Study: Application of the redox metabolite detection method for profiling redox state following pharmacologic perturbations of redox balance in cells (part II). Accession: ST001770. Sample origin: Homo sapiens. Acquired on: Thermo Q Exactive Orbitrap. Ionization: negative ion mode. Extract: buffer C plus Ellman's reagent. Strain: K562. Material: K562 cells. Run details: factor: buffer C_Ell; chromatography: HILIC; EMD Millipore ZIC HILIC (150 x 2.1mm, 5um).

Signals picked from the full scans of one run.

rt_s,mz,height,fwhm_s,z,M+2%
226,426.837,2.9e5,9,-,-
227,291.950,4.5e5,16,-,-
228,153.988,9.5e5,8,-,-
228,108.995,7.1e5,21,-,-
228,166.051,4.0e5,15,-,-
228,256.237,2.8e5,13,-,-
228,263.955,2.7e5,15,-,-
230,844.898,9.8e5,11,-,-
230,152.996,6.6e5,26,-,-
230,108.975,4.5e5,23,-,-
232,154.994,6.6e5,19,-,-
235,495.893,7.4e5,8,-,-
237,258.999,8.7e5,6,-,-
241,305.980,6.6e5,4,-,-
272,258.497,4.1e5,34,-,-
278,307.000,6.1e5,8,-,-
290,382.966,8.5e5,11,-,-
290,352.982,8.2e5,6,-,-
292,258.091,6.7e5,4,-,-
292,138.002,6.5e5,23,-,-
292,261.990,6.5e5,4,-,-
292,342.097,6.3e5,8,-,-
294,144.067,8.6e5,11,-,-
294,394.754,7.9e5,4,-,-
294,306.967,5.7e5,21,-,-
294,227.202,3.7e5,60,-,-
296,178.992,6.4e5,11,-,-
296,228.996,4.0e5,12,-,-
296,278.983,3.9e5,6,-,-
296,235.121,3.1e5,6,-,-
298,255.233,9.1e5,83,-,-
298,198.002,5.7e5,13,-,-
300,395.053,5.1e5,13,-,-
300,339.200,4.0e5,9,-,-
300,168.046,3.8e5,13,-,-
300,182.009,2.9e5,11,-,-
302,262.983,7.2e5,12,-,-
302,270.043,5.6e5,26,-,-
305,80.965,6.9e5,13,-,-
305,311.169,5.7e5,72,-,-
305,94.996,4.7e5,11,-,-
305,395.173,4.2e5,8,-,-
305,108.004,4.1e5,9,-,-
305,122.001,3.5e5,23,-,-
305,218.024,3.1e5,21,-,-
305,258.031,2.6e5,4,-,-
307,228.025,4.9e5,6,-,-
307,227.998,2.6e5,14,-,-
307,395.046,2.4e5,9,-,-
307,259.999,2.1e5,6,-,-
307,101.061,2.0e5,15,-,-
308,336.020,1.9e5,13,-,-
309,103.040,9.4e5,17,-,-
309,196.041,6.8e5,19,-,-
309,84.333,6.6e5,28,-,-
309,95.014,5.7e5,23,-,-
309,180.993,4.8e5,19,-,-
309,84.331,4.4e5,28,-,-
309,394.762,2.8e5,7,-,-
309,495.893,2.7e5,9,-,-
309,84.443,2.2e5,17,-,-
309,246.024,2.1e5,6,-,-
309,253.218,1.4e5,23,-,-
310,316.040,3.4e5,15,-,-
311,235.122,4.6e5,6,-,-
311,834.906,3.9e5,28,-,-
311,290.013,2.7e5,14,-,-
311,297.153,2.2e5,13,-,-
311,271.035,2.1e5,19,-,-
311,80.779,2.1e5,23,-,-
311,226.084,2.1e5,8,-,-
311,394.750,1.9e5,10,-,-
311,394.885,1.6e5,16,-,-
311,220.008,1.5e5,6,-,-
312,278.013,5.0e5,26,-,-
312,228.001,3.2e5,17,-,-
312,363.012,2.2e5,6,-,-
313,91.040,4.4e5,11,-,-
313,158.998,3.9e5,17,-,-
313,123.009,3.7e5,23,-,-
313,154.981,2.6e5,19,-,-
313,220.179,2.5e5,86,-,-
313,561.991,2.0e5,6,-,-
313,463.922,1.6e5,6,-,-
313,606.054,1.6e5,4,-,-
313,244.008,1.3e5,9,-,-
313,336.328,9.6e4,9,-,-
315,187.023,4.7e5,26,-,-
315,275.029,3.9e5,13,-,-
315,214.010,3.7e5,19,-,-
315,228.025,3.6e5,4,-,-
315,199.171,3.5e5,192,-,-
315,320.007,3.0e5,12,-,-
315,594.980,2.9e5,29,-,-
315,123.015,2.0e5,9,-,-
315,366.002,2.0e5,11,-,-
315,171.023,1.8e5,11,-,-
315,173.007,1.7e5,9,-,-
315,342.097,1.5e5,9,-,-
315,261.010,1.3e5,6,-,-
316,362.970,4.6e5,9,-,-
317,781.955,3.5e5,17,1,-
317,362.975,2.9e5,9,-,-
317,148.994,2.6e5,11,-,-
317,87.045,2.6e5,39,-,-
317,246.024,1.5e5,7,-,-
317,311.996,9.7e4,6,-,-
318,299.035,2.5e5,12,-,-
319,91.022,9.4e5,66,-,-
319,160.062,5.4e5,19,-,-
319,462.919,5.3e5,24,-,-
319,171.139,3.8e5,30,-,-
319,587.997,2.7e5,31,-,-
319,263.023,1.6e5,15,-,-
319,428.933,1.3e5,6,-,-
319,157.012,1.1e5,13,-,-
319,340.204,8.5e4,6,-,-
319,288.918,7.8e4,6,-,-
322,130.093,8.6e5,11,-,-
322,130.092,4.9e5,9,-,-
322,130.081,4.6e5,15,-,-
322,131.085,4.4e5,15,-,-
322,118.005,2.9e5,13,-,-
322,372.958,2.7e5,49,-,-
322,425.990,2.0e5,25,-,-
322,233.155,1.9e5,20,-,-
322,101.025,1.8e5,21,-,-
322,394.756,1.4e5,11,-,-
322,394.878,1.0e5,11,-,-
322,293.024,9.5e4,9,-,-
322,297.883,7.2e4,6,-,-
323,363.012,1.6e5,11,-,-
324,384.976,9.1e5,26,1,-
324,780.953,7.8e5,32,-,-
324,625.952,3.4e5,13,1,-
324,73.030,3.2e5,64,-,-
324,80.780,2.8e5,21,-,-
324,363.024,1.4e5,6,-,-
324,112.052,1.4e5,9,-,-
324,427.940,1.3e5,11,-,-
324,134.047,1.2e5,11,-,-
324,241.218,1.2e5,9,-,-
324,459.328,1.2e5,9,-,-
324,312.173,1.1e5,24,-,-
324,261.010,1.1e5,9,-,-
324,279.233,9.2e4,17,-,-
324,418.943,9.1e4,13,-,-
324,278.983,8.9e4,4,-,-
326,555.022,7.9e5,20,1,-
326,147.030,5.4e5,17,-,-
326,802.934,3.8e5,21,-,-
326,593.978,3.4e5,25,-,-
326,256.237,1.8e5,6,-,-
326,297.048,1.7e5,32,-,-
326,585.981,1.4e5,9,-,-
326,343.968,1.2e5,13,-,-
326,239.140,1.1e5,9,-,-
326,250.145,1.1e5,11,-,-
326,242.177,9.7e4,11,-,-
328,351.012,2.8e5,18,-,-
328,225.034,1.6e5,6,-,-
328,264.161,1.2e5,28,-,-
328,239.060,1.1e5,9,-,-
328,574.082,1.1e5,17,-,-
328,362.963,9.6e4,9,-,-
328,432.921,7.5e4,11,-,-
328,261.150,6.9e4,9,-,-
329,245.030,1.8e5,27,-,-
330,586.994,8.9e5,31,-,-
330,293.176,4.4e5,66,-,-
330,89.014,3.3e5,13,-,-
330,554.009,2.9e5,26,-,-
330,76.970,2.0e5,43,-,-
330,123.015,1.5e5,9,-,-
330,422.230,1.1e5,15,-,-
330,319.598,9.1e4,19,-,-
330,226.018,7.7e4,6,-,-
330,379.098,6.3e4,6,-,-
331,595.980,7.7e4,11,-,-
332,89.002,6.0e5,26,-,-
332,257.090,1.7e5,9,-,-
332,89.139,1.7e5,11,-,-
332,394.924,1.4e5,11,-,-
332,164.989,1.2e5,15,-,-
332,269.249,1.0e5,9,-,-
332,297.244,1.0e5,6,-,-
332,782.952,9.6e4,11,-,-
332,223.029,9.5e4,11,-,-
332,246.024,6.6e4,11,-,-
334,263.041,3.3e5,19,-,-
334,820.575,2.3e5,11,-,-
334,103.040,2.0e5,41,-,-
334,241.218,1.7e5,5,-,-
334,337.013,9.6e4,11,-,-
334,321.001,9.3e4,9,-,-
334,460.971,9.1e4,4,-,-
334,294.180,8.7e4,39,-,-
334,228.205,8.7e4,4,-,-
334,288.110,8.2e4,6,-,-
334,627.952,8.2e4,4,-,-
